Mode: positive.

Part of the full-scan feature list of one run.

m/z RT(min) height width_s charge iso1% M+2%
522.289 2.50 9.7e3 2 2 49 -
268.660 2.50 2.4e4 1 - - -
438.914 2.51 1.2e4 2 - - -
222.150 2.51 6.5e3 2 - - -
269.126 2.51 3.4e4 2 - - -
188.071 2.51 1.3e4 2 - - -
344.182 2.51 1.1e4 2 - - -
247.144 2.51 8.3e3 2 - - -
298.043 2.52 6.8e4 1 - - -
241.981 2.52 4.2e4 2 - - -
316.054 2.52 2.5e4 2 - - -
198.941 2.52 2.0e4 1 - - -
188.920 2.52 1.4e4 1 - - -
318.878 2.52 1.3e4 2 - - -
120.080 2.52 1.1e4 3 - - -
231.908 2.52 9.6e3 10 - - -
273.955 2.52 9.5e3 8 - - -
167.013 2.52 1.8e4 124 - - -
585.374 2.52 1.0e4 2 1 27 -
510.583 2.53 7.7e3 2 - - -
295.130 2.54 3.9e4 2 1 14 -
472.791 2.54 1.0e4 3 2 42 -
326.206 2.54 9.4e3 6 - - -
349.184 2.56 6.9e4 2 1 13 -
327.204 2.56 3.5e4 2 1 14 -
344.227 2.56 2.2e4 2 1 14 -
272.933 2.56 7.2e3 4 - - -
365.156 2.56 6.4e3 3 - - -
653.326 2.57 1.9e4 2 1 27 11
255.945 2.57 1.4e4 44 - - -
346.141 2.57 8.4e3 2 2 39 -
526.295 2.58 1.7e4 2 - - -
372.219 2.58 7.6e3 3 2 46 -
358.196 2.58 3.0e4 2 1 18 -
526.046 2.58 1.7e4 2 2 64 -
450.762 2.58 1.0e4 2 2 53 -
578.796 2.58 6.4e3 2 2 61 -
472.290 2.59 1.6e4 3 - - -
627.831 2.60 1.5e4 2 3 82 -
753.396 2.60 1.1e4 2 - - -
753.193 2.60 9.3e3 2 - - -
538.288 2.60 9.2e3 3 - - -
538.572 2.60 8.2e3 2 - - -
627.666 2.60 8.2e3 2 3 181 -
753.590 2.60 6.8e3 3 - - -
660.775 2.60 4.3e4 2 - - -
660.919 2.60 4.1e4 2 - - -
770.736 2.60 3.9e4 2 - - -
660.627 2.60 3.3e4 3 - - -
770.568 2.60 3.0e4 2 3 113 -
661.062 2.60 2.8e4 2 - - -
771.067 2.60 2.4e4 2 - - -
710.504 2.60 2.1e4 2 - - -
578.304 2.60 2.0e4 2 - - -
578.430 2.60 1.7e4 2 - - -
578.181 2.60 1.6e4 2 2 47 -
670.923 2.60 1.6e4 3 - - -
578.557 2.60 1.3e4 2 - - -
572.298 2.60 1.3e4 3 3 91 -
924.678 2.60 1.2e4 2 - - -
924.875 2.60 1.1e4 2 - - -
715.503 2.60 1.0e4 3 - - -
661.342 2.60 8.9e3 3 - - -
924.478 2.60 8.7e3 2 - - -
538.428 2.60 8.5e3 2 - - -
243.146 2.60 8.0e3 2 - - -
791.906 2.60 7.4e3 3 3 143 -
777.056 2.60 7.3e3 2 3 75 -
204.138 2.60 6.8e3 2 - - -
679.499 2.60 6.8e3 2 - - -
710.220 2.61 7.6e4 2 - - -
828.091 2.61 6.9e4 2 - - -
827.923 2.61 5.2e4 2 3 126 -
828.425 2.61 4.8e4 2 - - -
710.363 2.61 4.6e4 2 - - -
621.318 2.61 2.8e4 2 - - -
621.449 2.61 2.6e4 2 - - -
709.652 2.61 2.6e4 2 1 44 -
621.573 2.61 2.4e4 2 - - -
621.196 2.61 2.0e4 2 2 67 -
993.505 2.61 2.0e4 2 - - -
993.711 2.61 1.9e4 2 - - -
661.206 2.61 1.8e4 2 - - -
827.756 2.61 1.7e4 2 - - -
671.071 2.61 1.5e4 3 - - -
828.757 2.61 1.5e4 2 - - -
660.490 2.61 1.4e4 2 - - -
834.412 2.61 1.4e4 2 3 82 -
993.310 2.61 1.4e4 2 1 32 -
679.070 2.61 1.4e4 2 - - -
679.213 2.61 1.3e4 2 - - -
993.903 2.61 1.2e4 2 - - -
834.248 2.61 1.2e4 2 3 116 -
671.208 2.61 1.2e4 2 - - -
770.403 2.61 1.1e4 2 1 71 -
678.925 2.61 1.0e4 2 - - -
782.409 2.61 1.0e4 2 3 114 -
679.355 2.61 9.9e3 2 - - -
715.357 2.61 9.8e3 2 - - -
671.354 2.61 8.5e3 2 - - -
621.073 2.61 8.3e3 2 - - -
715.214 2.61 7.7e3 3 - - -
792.408 2.61 7.4e3 3 - - -
587.307 2.61 7.4e3 2 - - -
587.437 2.61 6.3e3 1 - - -
237.002 2.61 6.2e3 3 - - -
652.804 2.61 4.2e4 2 2 65 -
710.512 2.61 2.2e4 3 - - -
782.572 2.61 1.2e4 2 3 91 -
670.776 2.61 1.1e4 2 1 35 -
448.191 2.61 1.1e4 2 3 67 -
782.914 2.61 7.7e3 2 - - -
994.111 2.61 7.6e3 3 - - -
587.191 2.61 7.6e3 3 - - -
749.392 2.61 6.9e3 2 - - -
792.422 2.61 6.5e3 3 - - -
642.338 2.61 6.3e3 3 - - -
642.486 2.61 6.2e3 2 - - -
745.419 2.62 3.3e4 2 1 30 -
392.187 2.62 1.6e4 2 2 36 -
373.216 2.62 1.2e4 2 - - -
384.202 2.62 7.1e3 2 2 59 -
456.848 2.63 1.9e4 2 - - -
456.646 2.63 1.4e4 2 - - -
457.048 2.63 1.3e4 2 - - -
570.807 2.63 1.1e4 2 2 40 -
646.774 2.63 1.1e4 2 - - -
754.228 2.63 1.0e4 3 - - -
566.056 2.63 9.0e3 3 - - -
570.554 2.63 8.4e3 3 2 112 -
457.248 2.63 7.2e3 2 - - -
677.496 2.64 2.3e4 2 - - -
677.639 2.64 2.3e4 2 - - -
677.352 2.64 2.0e4 2 1 9 -
790.246 2.64 1.9e4 2 - - -
677.783 2.64 1.6e4 2 - - -
733.846 2.64 1.6e4 2 2 76 -
592.941 2.64 1.5e4 2 - - -
790.075 2.64 1.4e4 3 - - -
593.063 2.64 1.4e4 2 - - -
502.218 2.64 1.2e4 2 3 71 -
592.813 2.64 1.1e4 2 2 67 -
677.928 2.64 1.0e4 2 - - -
565.929 2.64 1.0e4 2 - - -
593.188 2.64 1.0e4 2 - - -
646.487 2.64 9.1e3 2 - - -
754.060 2.64 8.1e3 2 3 109 -
677.212 2.64 7.8e3 3 1 33 -
646.914 2.64 7.5e3 2 - - -
565.804 2.64 7.3e3 2 2 59 -
752.823 2.64 6.2e3 2 - - -
246.170 2.64 6.7e4 2 - - -
646.630 2.64 1.1e4 2 - - -
790.743 2.64 7.3e3 2 - - -
393.208 2.66 6.4e4 2 1 13 3
388.253 2.66 4.3e4 2 1 14 -
495.259 2.66 9.0e3 2 - - -
594.509 2.66 7.5e3 2 - - -
741.881 2.66 6.6e3 2 2 124 -
593.909 2.67 2.6e4 2 - - -
594.111 2.67 2.3e4 2 - - -
371.228 2.67 2.1e4 2 1 18 -
593.710 2.67 1.7e4 2 - - -
594.308 2.67 1.4e4 2 - - -
742.136 2.67 9.2e3 2 2 49 -
495.092 2.67 8.3e3 2 - - -
706.234 2.67 8.1e3 3 - - -
705.941 2.67 6.4e3 2 - - -
519.766 2.67 6.4e3 2 2 69 -
494.271 2.67 3.4e4 2 - - -
494.021 2.67 3.0e4 2 2 54 -
658.358 2.67 1.6e4 2 3 103 -
713.428 2.67 1.1e4 2 - - -
706.083 2.67 9.7e3 2 - - -
706.225 2.67 9.4e3 3 - - -
494.771 2.67 7.1e3 3 - - -
357.219 2.68 1.1e4 2 2 43 -
272.933 2.68 8.0e3 18 - - -
377.146 2.69 1.9e4 2 1 21 -
272.186 2.69 1.2e4 2 - - -
399.126 2.69 1.0e4 2 1 18 -
215.125 2.69 7.3e3 3 - - -
663.524 2.69 6.7e3 2 3 91 -
605.308 2.69 6.4e3 2 2 77 -
328.160 2.69 2.1e4 2 2 24 -
219.108 2.69 9.1e3 2 - - -
717.865 2.69 7.0e3 2 - - -
639.337 2.69 6.6e3 2 - - -
147.091 2.70 1.2e4 4 1 16 -
777.884 2.70 6.8e4 2 2 50 -
777.633 2.70 4.0e4 2 2 148 -
506.624 2.70 1.0e4 2 3 92 -
787.365 2.70 9.3e3 2 - - -
787.122 2.70 6.7e3 2 2 146 -
759.172 2.71 7.6e4 2 - - -
948.462 2.71 5.3e4 2 1 8 -
759.373 2.71 4.3e4 2 - - -
948.210 2.71 4.1e4 2 2 91 -
758.573 2.71 3.7e4 2 1 65 -
948.963 2.71 2.3e4 2 - - -
